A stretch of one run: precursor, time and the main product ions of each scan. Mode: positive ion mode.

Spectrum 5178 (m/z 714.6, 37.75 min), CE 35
mz 534.5 intens 158
mz 573.5 intens 310
mz 574.5 intens 130
mz 696.4 intens 999

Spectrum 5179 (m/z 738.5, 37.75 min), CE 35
mz 597.5 intens 999
mz 598.5 intens 276

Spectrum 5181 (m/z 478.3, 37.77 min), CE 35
mz 337.3 intens 999
mz 338.3 intens 158

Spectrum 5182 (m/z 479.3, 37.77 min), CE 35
mz 337.3 intens 999
mz 338.3 intens 231

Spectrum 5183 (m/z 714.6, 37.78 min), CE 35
mz 534.5 intens 146
mz 573.5 intens 334
mz 574.5 intens 121
mz 696.4 intens 999

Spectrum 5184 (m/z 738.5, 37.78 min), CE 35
mz 597.5 intens 999
mz 598.5 intens 444

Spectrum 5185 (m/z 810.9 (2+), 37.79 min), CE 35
mz 666.1 intens 184
mz 671.5 intens 41
mz 680.1 intens 563
mz 681.0 intens 132
mz 722.6 intens 157
mz 723.5 intens 48
mz 727.8 intens 88
mz 736.7 intens 999
mz 737.6 intens 216
mz 788.2 intens 151
mz 793.3 intens 95
mz 794.2 intens 49
mz 994.5 intens 52
mz 1065.4 intens 83
mz 1164.6 intens 220
mz 1165.6 intens 106
mz 1166.6 intens 40
mz 1221.7 intens 93
mz 1222.6 intens 47

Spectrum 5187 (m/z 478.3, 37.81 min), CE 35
mz 337.3 intens 999
mz 338.3 intens 177

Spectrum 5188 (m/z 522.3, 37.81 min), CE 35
mz 337.3 intens 999
mz 338.4 intens 98
mz 504.2 intens 75

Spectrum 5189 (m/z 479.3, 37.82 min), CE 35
mz 337.4 intens 999
mz 338.3 intens 220
mz 460.3 intens 42

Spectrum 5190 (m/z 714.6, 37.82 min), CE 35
mz 534.4 intens 160
mz 573.5 intens 353
mz 574.6 intens 131
mz 696.4 intens 999

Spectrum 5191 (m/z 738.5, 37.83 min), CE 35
mz 597.5 intens 999
mz 598.5 intens 351

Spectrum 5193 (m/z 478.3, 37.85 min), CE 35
mz 337.4 intens 999
mz 338.3 intens 152

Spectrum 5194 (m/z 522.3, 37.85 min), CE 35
mz 337.3 intens 999
mz 338.4 intens 88
mz 504.2 intens 82

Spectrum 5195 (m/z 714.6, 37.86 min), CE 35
mz 534.4 intens 173
mz 573.4 intens 382
mz 574.5 intens 129
mz 696.4 intens 999

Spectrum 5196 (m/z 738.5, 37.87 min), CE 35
mz 597.4 intens 999
mz 598.6 intens 333

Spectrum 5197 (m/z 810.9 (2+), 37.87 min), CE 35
mz 308.2 intens 45
mz 666.1 intens 238
mz 667.0 intens 77
mz 680.1 intens 942
mz 681.0 intens 191
mz 722.7 intens 305
mz 727.7 intens 85
mz 728.4 intens 72
mz 736.4 intens 999
mz 737.1 intens 976
mz 737.9 intens 50
mz 788.2 intens 252
mz 789.0 intens 45
mz 793.2 intens 141
mz 794.1 intens 59
mz 994.5 intens 73
mz 1065.5 intens 146
mz 1066.5 intens 79
mz 1164.5 intens 414
mz 1165.6 intens 177
mz 1221.5 intens 143
mz 1222.7 intens 117

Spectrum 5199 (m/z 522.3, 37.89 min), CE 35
mz 337.3 intens 999
mz 338.3 intens 120
mz 504.1 intens 86

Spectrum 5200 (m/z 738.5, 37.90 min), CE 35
mz 597.5 intens 999
mz 598.5 intens 385

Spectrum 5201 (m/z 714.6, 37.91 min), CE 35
mz 534.4 intens 180
mz 573.5 intens 409
mz 574.5 intens 143
mz 696.4 intens 999

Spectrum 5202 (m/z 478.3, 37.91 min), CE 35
mz 337.3 intens 999
mz 338.3 intens 186

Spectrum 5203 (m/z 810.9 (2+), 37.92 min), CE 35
mz 665.8 intens 86
mz 666.4 intens 85
mz 667.1 intens 58
mz 680.1 intens 635
mz 681.1 intens 107
mz 722.7 intens 157
mz 723.5 intens 47
mz 727.7 intens 53
mz 736.7 intens 999
mz 737.5 intens 106
mz 738.1 intens 42
mz 787.8 intens 93
mz 788.5 intens 81
mz 793.6 intens 80
mz 994.4 intens 46
mz 1065.5 intens 82
mz 1066.7 intens 57
mz 1164.6 intens 198
mz 1165.5 intens 117
mz 1221.6 intens 90
mz 1222.6 intens 45

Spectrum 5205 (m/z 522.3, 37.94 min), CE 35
mz 337.4 intens 999
mz 338.3 intens 111
mz 504.2 intens 84

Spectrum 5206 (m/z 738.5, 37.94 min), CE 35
mz 597.5 intens 999
mz 598.6 intens 334

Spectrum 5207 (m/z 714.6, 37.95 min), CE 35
mz 534.4 intens 174
mz 573.5 intens 397
mz 574.5 intens 122
mz 696.4 intens 999

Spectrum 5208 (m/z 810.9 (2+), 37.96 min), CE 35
mz 665.9 intens 161
mz 666.6 intens 185
mz 680.1 intens 867
mz 681.1 intens 145
mz 722.4 intens 175
mz 723.1 intens 160
mz 727.7 intens 93
mz 736.4 intens 999
mz 737.1 intens 961
mz 738.0 intens 80
mz 788.1 intens 282
mz 789.1 intens 98
mz 793.3 intens 173
mz 794.1 intens 69
mz 994.5 intens 82
mz 1065.5 intens 154
mz 1066.6 intens 93
mz 1164.6 intens 320
mz 1165.6 intens 192
mz 1166.7 intens 60
mz 1221.7 intens 125
mz 1222.6 intens 87

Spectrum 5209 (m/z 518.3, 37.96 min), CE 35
mz 184.2 intens 403
mz 500.4 intens 999
mz 501.4 intens 228

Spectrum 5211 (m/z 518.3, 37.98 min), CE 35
mz 184.2 intens 424
mz 500.4 intens 999
mz 501.4 intens 234

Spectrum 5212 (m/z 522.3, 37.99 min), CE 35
mz 337.3 intens 999
mz 338.3 intens 129
mz 504.2 intens 69

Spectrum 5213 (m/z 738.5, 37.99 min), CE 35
mz 597.5 intens 999
mz 598.5 intens 392

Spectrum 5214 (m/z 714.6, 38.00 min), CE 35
mz 534.5 intens 184
mz 573.5 intens 454
mz 574.5 intens 193
mz 696.4 intens 999

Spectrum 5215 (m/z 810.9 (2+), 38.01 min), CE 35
mz 308.3 intens 74
mz 666.3 intens 172
mz 679.9 intens 423
mz 680.6 intens 427
mz 722.6 intens 223
mz 727.7 intens 58
mz 736.6 intens 999
mz 737.4 intens 133
mz 745.4 intens 76
mz 762.4 intens 105
mz 787.9 intens 56
mz 788.8 intens 104
mz 793.6 intens 76
mz 892.9 intens 50
mz 947.6 intens 54
mz 994.2 intens 90
mz 995.3 intens 47
mz 1065.7 intens 163
mz 1164.4 intens 220
mz 1165.6 intens 178
mz 1221.8 intens 101
mz 1222.9 intens 129

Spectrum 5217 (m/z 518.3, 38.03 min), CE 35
mz 184.1 intens 400
mz 500.4 intens 999
mz 501.4 intens 191

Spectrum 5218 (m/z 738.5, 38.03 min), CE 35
mz 595.5 intens 45
mz 597.5 intens 999
mz 598.6 intens 354

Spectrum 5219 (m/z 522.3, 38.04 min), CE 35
mz 337.3 intens 999
mz 338.4 intens 174
mz 502.4 intens 97
mz 504.1 intens 97

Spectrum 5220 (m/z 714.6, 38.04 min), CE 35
mz 534.4 intens 139
mz 573.5 intens 412
mz 574.5 intens 146
mz 696.4 intens 999

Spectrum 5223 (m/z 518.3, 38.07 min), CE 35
mz 184.2 intens 386
mz 500.4 intens 999
mz 501.5 intens 280

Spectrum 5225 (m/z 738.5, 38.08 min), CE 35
mz 597.5 intens 999
mz 598.6 intens 381

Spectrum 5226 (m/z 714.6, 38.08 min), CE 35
mz 534.4 intens 187
mz 573.4 intens 514
mz 574.5 intens 169
mz 696.4 intens 999

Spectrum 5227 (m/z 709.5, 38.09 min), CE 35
mz 317.3 intens 45
mz 595.5 intens 759
mz 596.5 intens 656
mz 597.5 intens 999
mz 598.6 intens 252

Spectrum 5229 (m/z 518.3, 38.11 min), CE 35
mz 184.1 intens 431
mz 500.4 intens 999
mz 501.4 intens 261

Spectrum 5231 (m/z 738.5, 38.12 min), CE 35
mz 597.5 intens 999
mz 598.5 intens 346

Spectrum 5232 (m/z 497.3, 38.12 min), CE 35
mz 173.2 intens 100
mz 183.1 intens 82
mz 185.1 intens 75
mz 187.3 intens 81
mz 199.2 intens 65
mz 243.4 intens 87
mz 261.4 intens 173
mz 303.5 intens 67
mz 315.3 intens 95
mz 317.4 intens 70
mz 327.3 intens 88
mz 333.4 intens 90
mz 335.3 intens 999
mz 336.3 intens 189
mz 351.3 intens 184
mz 369.3 intens 203
mz 377.3 intens 81
mz 387.3 intens 64
mz 405.3 intens 71
mz 443.3 intens 330
mz 461.3 intens 250
mz 479.3 intens 299

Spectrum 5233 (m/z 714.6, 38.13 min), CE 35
mz 534.3 intens 148
mz 573.4 intens 460
mz 574.5 intens 190
mz 601.6 intens 46
mz 696.4 intens 999

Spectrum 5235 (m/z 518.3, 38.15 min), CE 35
mz 184.1 intens 427
mz 500.4 intens 999
mz 501.4 intens 238

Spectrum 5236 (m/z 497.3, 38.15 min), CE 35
mz 159.2 intens 55
mz 173.2 intens 64
mz 185.1 intens 52
mz 241.2 intens 55
mz 243.3 intens 112
mz 259.3 intens 66
mz 261.3 intens 174
mz 303.3 intens 66
mz 315.4 intens 56
mz 317.3 intens 63
mz 327.4 intens 54
mz 333.3 intens 73
mz 335.3 intens 999
mz 336.3 intens 179
mz 351.3 intens 181
mz 369.3 intens 175
mz 377.4 intens 51
mz 387.2 intens 65
mz 405.3 intens 63
mz 443.3 intens 303
mz 461.3 intens 205
mz 479.3 intens 283

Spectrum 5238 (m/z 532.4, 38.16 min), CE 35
mz 243.3 intens 81
mz 261.3 intens 124
mz 335.3 intens 162
mz 353.2 intens 855
mz 497.3 intens 999
mz 515.3 intens 58

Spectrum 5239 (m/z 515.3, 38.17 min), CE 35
mz 243.3 intens 107
mz 273.2 intens 41
mz 335.3 intens 98
mz 353.3 intens 372
mz 377.4 intens 46
mz 419.3 intens 93
mz 461.2 intens 109
mz 479.3 intens 164
mz 483.0 intens 61
mz 495.7 intens 47
mz 497.3 intens 999

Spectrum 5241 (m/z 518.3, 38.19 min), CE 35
mz 184.1 intens 428
mz 500.4 intens 999
mz 501.5 intens 267

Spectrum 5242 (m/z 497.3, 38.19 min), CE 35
mz 173.2 intens 100
mz 185.2 intens 63
mz 187.3 intens 76
mz 243.3 intens 105
mz 261.3 intens 166
mz 303.3 intens 86
mz 315.3 intens 72
mz 317.4 intens 75
mz 327.3 intens 74
mz 333.3 intens 63
mz 335.3 intens 999
mz 336.4 intens 154
mz 351.3 intens 147
mz 369.4 intens 212
mz 377.3 intens 68
mz 387.4 intens 99
mz 405.3 intens 81
mz 443.3 intens 328
mz 444.3 intens 66
mz 461.3 intens 241
mz 479.4 intens 261
mz 480.4 intens 68

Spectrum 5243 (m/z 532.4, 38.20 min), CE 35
mz 243.2 intens 74
mz 261.3 intens 141
mz 335.3 intens 143
mz 353.2 intens 967
mz 497.3 intens 999
mz 515.1 intens 88

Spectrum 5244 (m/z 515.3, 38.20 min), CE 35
mz 261.4 intens 78
mz 262.3 intens 45
mz 353.4 intens 401
mz 377.3 intens 41
mz 405.1 intens 86
mz 437.3 intens 51
mz 443.4 intens 75
mz 461.3 intens 147
mz 479.4 intens 145
mz 496.2 intens 49
mz 497.4 intens 999
mz 498.5 intens 198

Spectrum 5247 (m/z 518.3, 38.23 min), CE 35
mz 184.1 intens 384
mz 500.4 intens 999
mz 501.4 intens 259

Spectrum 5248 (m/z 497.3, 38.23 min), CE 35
mz 159.2 intens 81
mz 173.2 intens 79
mz 185.1 intens 73
mz 201.1 intens 70
mz 211.3 intens 65
mz 243.4 intens 82
mz 261.3 intens 219
mz 303.4 intens 94
mz 315.3 intens 95
mz 317.4 intens 84
mz 333.1 intens 93
mz 335.3 intens 999
mz 336.4 intens 206
mz 351.3 intens 171
mz 369.3 intens 178
mz 377.3 intens 81
mz 387.4 intens 57
mz 405.4 intens 72
mz 443.3 intens 288
mz 461.4 intens 250
mz 479.3 intens 266
mz 480.4 intens 56

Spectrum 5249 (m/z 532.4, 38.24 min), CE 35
mz 243.3 intens 70
mz 261.3 intens 151
mz 335.3 intens 147
mz 353.2 intens 933
mz 497.3 intens 999
mz 515.2 intens 49

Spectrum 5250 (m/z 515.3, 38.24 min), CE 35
mz 353.4 intens 323
mz 387.1 intens 55
mz 461.2 intens 77
mz 479.2 intens 111
mz 497.3 intens 999
mz 498.4 intens 83

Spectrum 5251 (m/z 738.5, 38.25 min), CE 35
mz 596.9 intens 56
mz 597.5 intens 999
mz 598.6 intens 384

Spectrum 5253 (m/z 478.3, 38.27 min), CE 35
mz 263.3 intens 57
mz 337.3 intens 883
mz 338.3 intens 167
mz 460.3 intens 999
mz 461.2 intens 179

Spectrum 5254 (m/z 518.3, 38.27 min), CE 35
mz 184.1 intens 366
mz 500.4 intens 999
mz 501.4 intens 247

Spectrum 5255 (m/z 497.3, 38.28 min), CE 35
mz 161.2 intens 57
mz 173.2 intens 70
mz 183.2 intens 80
mz 187.1 intens 56
mz 243.4 intens 86
mz 259.3 intens 61
mz 261.4 intens 152
mz 303.2 intens 78
mz 315.4 intens 62
mz 317.3 intens 63
mz 335.3 intens 999
mz 336.4 intens 148
mz 341.5 intens 62
mz 345.4 intens 58
mz 351.4 intens 132
mz 369.3 intens 154
mz 377.4 intens 69
mz 387.4 intens 83
mz 443.4 intens 231
mz 461.3 intens 159
mz 479.3 intens 266
mz 480.4 intens 71

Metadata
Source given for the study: Solanum melongena
Acquired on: LTQ-FT (Thermo Fisher Scientific)
This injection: organism: Solanum melongena; tissue: fruit; cultivar: Senryounigou
Title: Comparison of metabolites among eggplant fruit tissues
